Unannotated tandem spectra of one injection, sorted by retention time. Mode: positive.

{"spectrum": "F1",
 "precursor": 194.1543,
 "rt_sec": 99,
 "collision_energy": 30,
 "peaks": [[194.154, 999], [135.044, 42], [129.073, 9], [104.071, 19], [98.060, 17]]}

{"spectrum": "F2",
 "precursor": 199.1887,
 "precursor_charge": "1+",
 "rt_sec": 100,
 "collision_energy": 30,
 "peaks": [[199.189, 999], [100.076, 5], [74.097, 19]]}

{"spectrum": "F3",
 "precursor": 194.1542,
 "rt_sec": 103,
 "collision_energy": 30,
 "peaks": [[194.154, 999], [135.044, 45], [129.073, 7], [104.070, 20], [98.060, 13]]}

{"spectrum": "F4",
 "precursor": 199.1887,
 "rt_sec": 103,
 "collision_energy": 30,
 "peaks": [[199.189, 999], [100.076, 8], [74.097, 20]]}

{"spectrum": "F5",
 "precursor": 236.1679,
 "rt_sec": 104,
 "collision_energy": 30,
 "peaks": [[236.168, 440], [219.048, 398], [171.120, 158], [141.001, 85], [135.084, 94], [133.104, 119], [104.071, 999]]}

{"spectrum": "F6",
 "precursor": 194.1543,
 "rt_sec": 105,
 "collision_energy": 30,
 "peaks": [[194.154, 999], [135.044, 45], [129.073, 9], [104.071, 15], [98.060, 12]]}

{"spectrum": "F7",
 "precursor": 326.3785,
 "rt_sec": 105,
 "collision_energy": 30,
 "peaks": [[326.379, 999], [186.222, 30], [80.948, 10]]}

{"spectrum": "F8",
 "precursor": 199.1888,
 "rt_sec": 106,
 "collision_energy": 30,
 "peaks": [[199.189, 999], [74.097, 14]]}

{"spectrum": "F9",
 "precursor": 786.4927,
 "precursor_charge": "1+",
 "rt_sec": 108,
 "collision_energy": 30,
 "peaks": [[786.492, 146], [184.074, 999], [125.000, 42], [86.097, 81]]}

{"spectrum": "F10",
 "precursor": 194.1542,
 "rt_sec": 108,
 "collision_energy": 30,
 "peaks": [[194.154, 999], [135.044, 44], [129.073, 10], [104.071, 16], [98.060, 14]]}

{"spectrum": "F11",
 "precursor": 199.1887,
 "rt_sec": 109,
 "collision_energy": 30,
 "peaks": [[199.189, 999], [83.086, 7], [80.948, 8], [74.096, 18]]}

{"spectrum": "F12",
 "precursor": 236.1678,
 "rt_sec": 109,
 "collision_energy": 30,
 "peaks": [[236.168, 369], [219.201, 44], [219.048, 415], [171.120, 186], [141.000, 90], [135.084, 144], [133.104, 117], [104.071, 999]]}

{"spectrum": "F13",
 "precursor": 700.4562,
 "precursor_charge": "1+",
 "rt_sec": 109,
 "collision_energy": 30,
 "peaks": [[700.455, 90], [184.074, 999], [125.000, 45], [86.097, 72]]}

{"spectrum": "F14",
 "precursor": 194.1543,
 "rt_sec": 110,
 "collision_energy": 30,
 "peaks": [[194.154, 999], [135.044, 44], [104.071, 17], [98.060, 12]]}

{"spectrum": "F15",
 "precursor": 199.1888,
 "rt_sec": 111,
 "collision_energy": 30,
 "peaks": [[199.189, 999], [100.076, 9], [74.096, 14]]}

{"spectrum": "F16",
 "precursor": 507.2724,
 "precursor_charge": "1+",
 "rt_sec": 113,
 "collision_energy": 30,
 "peaks": [[507.272, 999], [359.183, 10]]}

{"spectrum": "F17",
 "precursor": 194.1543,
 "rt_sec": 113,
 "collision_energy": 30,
 "peaks": [[194.154, 999], [135.044, 36], [104.071, 17], [98.060, 13]]}

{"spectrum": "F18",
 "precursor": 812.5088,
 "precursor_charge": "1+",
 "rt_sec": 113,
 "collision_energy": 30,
 "peaks": [[812.509, 154], [184.074, 999], [125.000, 42], [86.097, 85]]}

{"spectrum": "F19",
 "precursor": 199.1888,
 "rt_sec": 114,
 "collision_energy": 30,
 "peaks": [[199.189, 999], [74.096, 16]]}

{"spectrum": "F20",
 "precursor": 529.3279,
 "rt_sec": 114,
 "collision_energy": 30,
 "peaks": [[366.927, 103], [219.206, 166], [189.110, 128], [171.100, 92], [133.101, 999]]}

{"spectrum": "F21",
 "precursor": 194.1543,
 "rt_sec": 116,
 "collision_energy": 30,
 "peaks": [[194.154, 999], [135.044, 38], [104.071, 16], [98.060, 14]]}

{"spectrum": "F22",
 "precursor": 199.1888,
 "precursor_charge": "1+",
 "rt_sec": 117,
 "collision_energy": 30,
 "peaks": [[199.189, 999], [74.096, 12]]}

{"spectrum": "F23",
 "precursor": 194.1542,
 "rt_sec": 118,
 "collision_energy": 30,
 "peaks": [[194.154, 999], [135.044, 46], [104.071, 18], [98.060, 13]]}

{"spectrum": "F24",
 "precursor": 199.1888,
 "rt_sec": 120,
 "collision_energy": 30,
 "peaks": [[199.189, 999], [74.097, 17]]}

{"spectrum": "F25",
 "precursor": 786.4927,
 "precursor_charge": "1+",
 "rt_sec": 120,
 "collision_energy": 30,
 "peaks": [[383.243, 50], [351.217, 41], [306.280, 999], [277.180, 82]]}

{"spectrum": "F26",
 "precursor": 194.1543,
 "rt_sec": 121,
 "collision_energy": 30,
 "peaks": [[194.154, 999], [135.044, 36], [129.073, 8], [104.071, 13], [98.060, 15]]}

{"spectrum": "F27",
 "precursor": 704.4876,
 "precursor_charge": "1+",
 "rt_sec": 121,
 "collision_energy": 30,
 "peaks": [[704.489, 86], [184.074, 999], [125.000, 47], [86.097, 92]]}

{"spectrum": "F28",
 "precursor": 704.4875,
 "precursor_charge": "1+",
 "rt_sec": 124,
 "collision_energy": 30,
 "peaks": [[704.488, 99], [184.074, 999], [86.097, 88]]}

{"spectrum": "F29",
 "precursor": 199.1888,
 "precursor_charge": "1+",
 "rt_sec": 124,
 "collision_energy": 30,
 "peaks": [[199.189, 999], [100.076, 8], [74.097, 16]]}

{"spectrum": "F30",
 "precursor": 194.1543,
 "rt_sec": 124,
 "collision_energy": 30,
 "peaks": [[194.154, 999], [135.044, 45], [129.073, 8], [104.071, 22], [98.060, 10]]}

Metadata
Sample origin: Arabidopsis thaliana
Mass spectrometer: Thermo Q Exactive HF hybrid Orbitrap
Material: plant tissue
Method: lipidomics, CSH C18, positive mode
Data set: Arabidopsis Nit1 knockout metabolomics
